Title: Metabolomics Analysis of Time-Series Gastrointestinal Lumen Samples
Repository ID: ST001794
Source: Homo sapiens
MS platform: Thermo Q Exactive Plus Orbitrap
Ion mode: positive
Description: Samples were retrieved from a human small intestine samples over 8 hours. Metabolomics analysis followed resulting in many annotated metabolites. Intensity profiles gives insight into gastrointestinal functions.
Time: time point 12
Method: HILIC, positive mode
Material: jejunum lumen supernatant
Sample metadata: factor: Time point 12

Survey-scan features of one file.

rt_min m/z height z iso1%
6.58 437.2041 4.8e5 - -
6.58 769.4764 4.4e5 1 45
6.59 77.0387 1.5e6 1 7
6.60 224.1286 4.2e5 1 10
6.60 509.2513 2.6e5 1 45
6.61 584.3445 1.9e6 1 33
6.61 111.0919 1.5e6 - -
6.61 498.2841 8.8e5 1 19
6.61 248.0925 6.8e5 - -
6.61 88.1123 6.1e5 1 5
6.61 589.3001 3.7e5 1 35
6.61 612.3756 3.0e5 - -
6.61 391.2852 2.6e5 - -
6.62 102.1280 8.1e5 - -
6.62 144.1023 5.1e5 - -
6.62 164.1286 3.1e5 - -
6.62 180.1024 2.5e5 - -
6.62 544.3068 7.6e5 1 22
6.62 635.3763 2.8e5 1 39
6.62 313.1554 2.7e5 - -
6.63 630.4229 1.4e6 1 39
6.63 476.1927 6.9e5 - -
6.63 383.3318 4.2e5 1 32
6.63 401.3425 3.7e5 1 31
6.63 279.1711 3.3e5 - -
6.63 613.3978 3.0e5 1 41
6.64 111.0919 1.5e6 - -
6.64 598.3228 5.0e5 1 38
6.64 601.3365 4.1e5 - -
6.64 167.0740 4.0e5 - -
6.64 583.3257 2.8e5 - -
6.65 152.0571 9.6e5 - -
6.65 268.1047 5.3e5 - -
6.65 168.1024 3.7e5 - -
6.66 442.2670 1.3e6 1 21
6.66 139.1233 1.0e6 - -
6.66 118.0654 2.5e6 - -
6.66 214.1445 4.1e5 - -
6.66 252.0345 2.6e5 - -
6.66 450.1769 2.6e5 - -
